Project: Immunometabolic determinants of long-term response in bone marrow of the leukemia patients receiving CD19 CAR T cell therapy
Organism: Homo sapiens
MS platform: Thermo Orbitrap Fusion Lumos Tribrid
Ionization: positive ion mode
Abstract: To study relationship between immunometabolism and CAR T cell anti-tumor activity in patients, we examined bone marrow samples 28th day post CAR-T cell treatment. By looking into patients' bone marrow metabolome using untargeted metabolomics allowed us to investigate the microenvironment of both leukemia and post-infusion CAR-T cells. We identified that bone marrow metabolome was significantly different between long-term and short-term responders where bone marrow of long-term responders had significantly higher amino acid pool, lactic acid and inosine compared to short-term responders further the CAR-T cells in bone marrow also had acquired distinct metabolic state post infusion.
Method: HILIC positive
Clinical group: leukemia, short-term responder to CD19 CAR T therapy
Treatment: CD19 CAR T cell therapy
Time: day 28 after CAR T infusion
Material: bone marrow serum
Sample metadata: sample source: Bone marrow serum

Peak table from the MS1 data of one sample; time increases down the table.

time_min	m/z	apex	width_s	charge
8.60	124.0869	6.0e5	11	-
8.60	150.0761	4.3e5	4	-
8.60	165.0870	1.9e5	7	-
8.61	120.0808	1.7e5	28	-
8.62	122.0812	4.1e5	6	-
8.63	87.0552	1.0e6	2	1
8.63	279.1010	6.7e5	2	-
8.63	345.0757	6.1e5	4	-
8.63	301.0831	3.2e5	2	-
8.63	334.1861	3.1e5	3	-
8.63	499.1110	2.4e5	3	-
8.63	323.0939	2.3e5	3	-
8.63	317.0771	1.7e5	4	-
8.64	331.0602	1.5e6	3	-
8.64	116.0342	8.5e5	3	-
8.64	519.1406	3.7e5	3	-
8.64	303.0614	3.6e5	3	-
8.64	497.1587	3.1e5	2	-
8.64	343.0158	2.9e5	3	-
8.64	321.0341	2.7e5	3	-
8.64	485.0954	2.6e5	2	-
8.64	310.1134	2.6e5	4	-
8.64	325.0433	2.4e5	3	-
8.64	309.0783	2.4e5	2	-
8.64	318.0367	2.4e5	2	-
8.64	340.0186	2.0e5	2	-
8.64	344.0138	1.8e5	3	-
8.64	354.0772	1.7e5	5	-
8.65	106.0862	9.8e5	15	-
8.65	80.1310	7.8e5	9	-
8.65	332.0953	4.9e5	4	1
8.65	272.1353	2.2e5	2	-
8.65	274.0922	2.2e5	4	-
8.65	74.0236	2.2e5	4	-
8.65	163.0713	2.0e5	4	-
8.65	231.0289	1.8e5	4	-
8.65	292.1029	1.6e5	3	-
8.66	140.0019	1.1e6	10	-
8.66	139.9879	3.5e5	11	-
8.67	260.0272	1.1e6	2	-
8.67	374.1023	4.5e5	5	-
8.67	177.0870	4.3e5	4	-
8.67	300.1081	3.6e5	2	-
8.67	195.0030	2.8e5	2	-
8.68	115.0865	6.5e5	2	-
8.68	358.0213	2.8e5	4	-
8.68	352.1205	2.6e5	4	-
8.68	346.1035	1.8e5	4	-
8.69	395.1627	1.1e6	2	1
8.69	214.0589	8.8e5	4	-
8.69	417.1448	7.5e5	3	1
8.69	351.1988	6.2e5	2	-
8.69	229.1296	4.2e5	3	-
8.69	70.0651	4.2e5	4	-
8.69	389.1458	3.6e5	2	-
8.69	199.0822	3.5e5	4	-
8.69	177.1001	3.1e5	4	-
8.69	114.0550	3.1e5	4	-
8.69	181.0584	2.4e5	3	-
8.69	411.1278	1.8e5	2	-
8.69	141.0659	1.7e5	4	-
8.69	160.0735	1.6e5	2	-
8.69	251.1117	1.5e5	4	-
8.69	133.0971	1.5e5	3	-
8.70	153.0635	8.4e5	4	-
8.70	150.0639	3.6e5	4	-
8.70	164.0917	2.1e5	4	-
8.70	128.0819	1.8e5	3	-
8.70	202.2166	1.7e5	63	-
8.70	86.0600	1.7e5	8	-
8.70	131.0815	1.6e5	4	-
8.71	367.1211	3.8e5	2	-
8.71	180.0690	2.3e5	2	-
8.72	74.0964	1.3e6	13	-
8.72	125.1073	9.1e5	14	-
8.72	118.1226	4.2e5	23	-
8.72	222.9827	1.7e5	7	-
8.72	158.1540	1.6e5	32	-
8.73	247.1290	1.3e6	4	1
8.73	269.1110	2.8e5	3	-
8.73	250.1779	1.8e5	15	-
8.73	291.0930	1.6e5	4	-
8.73	248.0953	1.6e5	2	-
8.75	199.9990	7.5e5	23	-
8.75	191.0404	6.6e5	10	-
8.75	186.9954	5.5e5	21	-
8.76	104.9923	1.4e6	20	-
8.76	311.1240	7.5e5	3	-
8.76	207.0976	6.1e5	3	-
8.76	262.1287	3.6e5	3	-
8.76	261.1085	1.6e5	5	-
8.77	276.1442	1.7e6	3	1
8.78	158.9725	5.4e5	23	-
8.78	241.0235	1.6e5	15	-
8.79	173.0785	6.8e5	25	-
8.79	236.9983	3.4e5	15	-
8.79	262.9817	3.0e5	16	-
8.79	150.9978	2.3e5	6	-
8.80	462.1759	5.1e5	3	1
8.80	279.6862	3.1e5	6	2
8.80	288.1444	2.5e5	3	-
8.80	216.9849	1.8e5	3	-
8.80	484.1578	1.6e5	3	-
8.81	80.1310	7.5e5	5	-
8.82	189.0871	1.2e6	2	-
8.82	271.0164	1.7e5	3	-
8.83	147.0029	5.2e5	4	-
8.83	122.0812	4.1e5	10	-
8.83	286.1399	2.9e5	6	-
8.83	402.9601	1.9e5	3	-
8.83	168.9848	1.6e5	4	-
8.84	118.0862	6.3e5	15	-
8.84	268.9984	2.2e5	16	-
8.84	149.0960	2.2e5	34	-
8.85	126.1365	1.2e6	15	-
8.85	464.1913	8.0e5	3	1
8.85	196.0039	5.4e5	17	-
8.85	296.2422	3.7e5	4	-
8.85	360.0252	2.7e5	10	-
8.85	88.0757	2.4e5	62	-
8.85	277.9570	1.6e5	14	-
8.86	139.9879	5.5e5	12	-
8.86	180.9785	3.9e5	15	-
8.86	378.2081	2.8e5	5	-
8.86	245.0997	1.9e5	25	-
8.86	200.0230	3.4e5	19	-
8.86	159.1492	2.7e5	6	-
8.86	125.0709	2.6e5	21	-
8.86	280.9544	2.3e5	15	-
8.87	189.0691	1.7e5	30	-
8.88	154.9774	9.8e5	23	-
8.88	124.0869	8.6e5	7	-
8.88	157.9746	8.0e5	24	-
8.88	239.0140	3.2e5	4	-
8.88	158.0125	2.9e5	17	-
8.89	200.9967	1.3e6	24	1
8.89	80.1310	7.8e5	15	-
8.89	139.9879	5.5e5	6	-
8.89	175.0534	2.2e5	35	-
8.90	248.1129	5.0e5	2	-
8.90	274.9752	3.6e5	4	-
8.90	180.0867	3.5e5	3	-
8.90	222.0796	2.8e5	2	-
8.90	181.0084	2.5e5	5	-
8.90	282.2265	1.9e5	4	-
8.90	306.1549	1.8e5	2	-
8.91	252.9932	6.1e5	4	1
8.91	126.1025	6.0e5	3	-
8.91	109.0760	5.3e5	4	-
8.91	214.0563	3.6e5	4	-
8.91	122.0712	3.5e5	3	-
8.91	159.9700	3.0e5	26	-
8.91	255.0647	2.5e5	3	-
8.91	175.9853	1.9e5	16	-
8.92	308.0155	4.2e5	6	-
8.92	287.2444	3.2e5	4	-
8.92	141.9832	2.3e5	38	-
8.92	200.0046	2.2e5	17	-
8.92	175.0013	1.7e5	23	-
8.92	310.0109	1.6e5	8	-
8.93	227.1141	7.4e5	6	1
8.94	153.0659	1.2e6	4	-
8.94	95.0603	1.1e6	4	-
8.94	126.1026	9.5e5	2	-
8.94	96.0682	9.5e5	4	-
8.94	109.0760	8.6e5	2	-
8.94	111.0552	8.5e5	3	-
8.94	171.0893	8.2e5	4	-
8.94	97.0760	7.9e5	6	-
8.94	122.0712	5.2e5	5	-
8.94	274.1875	4.9e5	2	-
8.94	169.0589	2.4e5	2	-
8.94	227.0342	2.2e5	2	-
8.94	140.0818	1.6e5	8	-
8.95	83.0603	1.2e6	16	-
8.95	175.0713	7.3e5	3	-
8.95	351.0333	6.0e5	2	-
8.95	359.0497	4.7e5	2	-
8.95	462.2348	4.3e5	2	-
8.95	152.0318	3.4e5	2	-
8.95	80.0494	2.9e5	4	-
8.95	85.0283	2.8e5	3	-
8.95	131.0338	2.6e5	3	-
8.95	143.0815	2.4e5	7	-
8.95	157.0738	2.2e5	9	-
8.95	381.0315	2.2e5	2	-
8.95	141.0658	2.2e5	10	-
8.95	361.0455	2.0e5	2	-
8.95	260.1242	1.9e5	6	-
8.95	204.1474	1.9e5	4	-
8.95	157.0607	1.9e5	8	-
8.95	172.1080	1.6e5	2	-
8.95	164.9300	1.5e5	7	-
8.96	290.0014	4.3e5	3	-
8.96	262.9070	2.9e5	5	-
8.96	278.9098	1.6e5	2	-
8.97	358.8762	2.7e5	4	-
8.97	428.0172	2.5e5	3	-
8.97	193.0818	2.3e5	2	-
8.97	330.0405	1.6e5	2	-
8.97	266.1388	1.6e5	46	-
8.98	162.0760	1.4e6	3	1
8.98	98.9841	7.5e5	3	-
8.98	144.0655	3.3e5	3	-
8.98	203.1389	1.9e5	4	-
8.98	434.9913	1.8e5	4	-
8.99	302.9463	1.6e6	4	-
8.99	416.8606	5.1e5	3	-
8.99	438.8424	4.9e5	4	-
8.99	324.9281	3.1e5	4	-
8.99	238.0922	2.6e5	2	-
8.99	430.8618	2.6e5	3	-
8.99	332.8849	2.3e5	4	-
8.99	253.1046	2.1e5	5	-
8.99	120.9661	1.9e5	3	-
8.99	196.9611	1.9e5	3	-
8.99	240.9250	1.9e5	4	-
9.00	126.1364	9.8e5	2	-
9.00	118.0862	7.8e5	8	1
9.00	142.9481	7.7e5	6	-
9.00	158.1287	4.7e5	5	-
9.00	336.8943	2.9e5	3	-
9.00	236.9571	2.4e5	5	-
9.00	275.9346	2.4e5	5	-
9.00	323.9892	2.3e5	4	-
9.00	293.9076	2.1e5	3	-
9.01	178.0587	9.0e5	6	1
9.01	331.9553	4.7e5	5	-
9.01	414.8843	3.8e5	3	-
9.01	367.0658	3.4e5	5	-
9.01	200.0406	2.0e5	7	-
9.01	225.1325	1.9e5	5	-
9.01	407.9504	1.7e5	3	-
9.01	333.9508	1.6e5	4	-
9.01	429.9321	1.5e5	3	-
9.02	176.0666	1.0e6	2	-
9.02	106.0862	7.0e5	3	-
9.02	81.0447	6.0e5	15	-
9.02	293.9998	4.0e5	5	-
9.02	222.0013	3.0e5	4	-
9.02	129.1022	2.6e5	11	-
9.02	252.1079	2.5e5	3	-
9.02	241.0797	2.2e5	2	-
9.02	216.1456	2.0e5	2	-
9.02	203.0066	2.0e5	4	-
9.02	93.0447	1.9e5	10	-
9.02	259.9571	1.9e5	5	-
9.03	315.0802	1.4e6	2	1
9.03	139.9879	4.6e5	20	-
9.03	122.0713	4.0e5	5	-
9.03	160.0604	2.7e5	3	-
9.03	132.0655	2.3e5	3	-
9.03	389.9739	1.7e5	4	-
9.03	82.0525	1.6e5	9	-
9.04	165.0509	1.1e6	13	-
9.04	465.9681	8.0e5	3	1
9.04	252.0198	4.4e5	41	-
9.04	228.0197	3.9e5	27	-
9.04	124.0243	3.0e5	13	-
9.04	541.9633	2.4e5	3	-
9.04	229.0038	1.6e5	7	-
9.05	108.0556	1.5e6	7	-
9.05	126.1364	1.0e6	5	-
9.05	376.9935	3.9e5	3	-
9.05	452.9885	3.3e5	2	-
9.05	128.9506	3.1e5	2	-
9.05	142.0349	2.2e5	14	-
9.05	275.0162	2.0e5	7	-
9.05	184.0456	1.9e5	8	-
9.05	454.9853	1.7e5	2	-
9.05	378.9907	1.5e5	3	-
9.06	479.0469	4.0e5	3	-
9.06	134.0447	3.7e5	4	-
9.06	441.9911	3.6e5	9	-
9.06	276.0106	3.3e5	11	-
9.06	399.9965	2.9e5	10	-
9.06	501.0788	2.4e5	13	-
9.06	294.1339	2.2e5	28	-
9.06	700.0128	1.8e5	2	-
9.07	188.1758	6.4e5	3	-
9.07	137.9874	4.1e5	2	-
9.08	788.9881	3.9e5	12	1
9.08	171.0215	3.4e5	17	-
9.09	249.1083	8.7e5	2	-
9.09	346.0417	7.6e5	17	-
9.09	324.0018	6.7e5	20	-
9.09	301.0279	2.0e5	16	-
9.10	345.9774	7.0e5	16	-
9.10	113.9636	6.8e5	4	-
9.10	143.1179	4.5e5	5	-
9.10	157.0058	2.9e5	17	-
9.10	199.0161	2.4e5	16	-
9.10	365.9962	1.9e5	16	-
9.10	200.9717	1.7e5	17	-
9.11	169.9773	9.0e5	17	-
9.11	284.0330	5.0e5	16	-
9.11	178.2885	4.8e5	5	-
9.11	112.0994	4.7e5	17	-
9.11	304.0245	4.4e5	17	-
9.11	361.0407	4.0e5	17	-
9.11	347.0373	1.6e5	5	-
9.12	299.0566	1.4e6	17	1
9.12	128.9507	6.3e5	5	-
9.12	111.9844	3.9e5	16	-
9.12	354.0115	3.7e5	4	-
9.12	240.0431	2.4e5	16	-
9.14	108.0556	9.4e5	9	-
9.14	357.2495	6.0e5	3	1
9.14	175.1441	5.8e5	5	-
9.15	205.0819	1.6e6	3	-
9.15	174.1237	1.4e6	3	1
9.15	126.1364	9.4e5	3	-
9.15	246.1813	2.8e5	2	-
9.15	179.1286	1.5e5	3	-
9.15	80.1309	6.3e5	10	-
9.16	130.0862	3.7e5	3	-
9.17	189.1598	1.2e6	4	1
9.17	191.0663	4.3e5	2	-
9.17	84.0807	2.6e5	5	-
9.18	113.9636	6.8e5	3	-
9.18	98.0964	2.8e5	5	-
9.19	235.0927	7.5e5	2	-
9.19	128.9507	7.1e5	5	-
9.20	189.1346	1.1e6	4	-
9.21	212.0481	2.8e5	16	-
9.21	319.2843	1.6e5	35	-
9.21	311.1852	1.5e5	20	-
9.22	243.0063	7.4e5	17	-
9.22	113.9636	6.9e5	7	-
9.22	86.5016	5.5e5	17	-
9.22	86.5033	5.3e5	17	-
9.22	733.3304	4.3e5	2	2
9.22	154.9902	4.2e5	16	-
9.22	253.0509	4.0e5	16	-
9.22	229.9985	3.5e5	17	-
9.23	691.0115	1.4e6	15	1
9.23	708.0379	9.8e5	14	1
9.23	155.9742	4.3e5	16	-
9.23	256.0345	2.4e5	13	-
9.23	689.0162	2.0e5	14	-
9.24	126.1364	9.4e5	8	-
9.24	353.0103	8.3e5	6	-
9.24	694.0196	3.3e5	5	1
9.24	343.0472	2.1e5	15	-
9.24	371.0000	1.9e5	5	-
9.25	364.0387	7.6e5	17	1
9.25	282.0578	5.6e5	3	-
9.25	647.0219	2.9e5	16	-
9.25	171.9930	1.7e5	9	-
9.26	520.1209	1.6e6	3	1
9.26	346.0558	2.9e5	6	-
9.26	302.0402	2.4e5	16	-
9.27	111.0552	8.9e5	2	-
9.27	127.0977	6.1e5	2	-
9.27	176.1159	3.6e5	4	-
9.27	322.0771	3.0e5	3	-
9.27	197.0008	2.5e5	16	-
9.27	158.0923	2.0e5	6	-
9.27	305.0281	1.8e5	7	-
9.28	129.1019	4.7e5	2	-
9.29	490.1195	4.2e5	4	1
9.29	148.1097	3.1e5	4	-
9.29	495.1228	1.8e5	5	-
9.29	111.0916	1.7e5	20	-
9.30	590.0836	7.4e5	3	-
9.30	228.1960	2.7e5	29	-
9.30	112.0756	1.9e5	7	-
9.31	461.0035	1.4e6	3	1
9.31	111.0552	9.1e5	3	-
9.31	277.1030	5.2e5	2	-
9.31	285.1196	2.6e5	3	-
9.31	245.0808	2.3e5	8	-
9.31	226.1803	2.1e5	4	-
9.31	244.1907	1.6e5	21	-
9.31	227.2007	1.6e5	32	-
9.31	174.0875	1.6e5	5	-
9.32	429.0124	1.3e6	2	-
9.32	160.0604	1.1e6	2	-
9.32	132.0655	4.5e5	3	-
9.32	85.0647	4.0e5	7	-
9.32	142.0343	2.9e5	3	-
9.32	247.0927	2.5e5	3	-
9.32	288.2534	2.4e5	25	-
9.32	128.0706	2.3e5	5	-
9.32	218.9748	2.1e5	3	-
9.33	478.0992	1.5e6	4	1
9.33	99.0916	1.3e6	5	-
9.33	124.0869	6.4e5	17	-
9.33	178.2894	3.7e5	14	-
9.33	210.9931	3.2e5	14	-
9.33	287.0552	2.9e5	3	-
9.34	126.1364	9.8e5	4	-
9.34	187.0714	8.3e5	3	-
9.34	189.0870	8.3e5	3	-
9.34	131.0815	7.0e5	3	-
9.34	391.0662	5.5e5	3	-
9.34	70.0651	3.8e5	6	-
9.34	477.1503	3.8e5	3	-
9.34	235.0926	3.2e5	3	-
9.34	461.1729	3.2e5	2	-
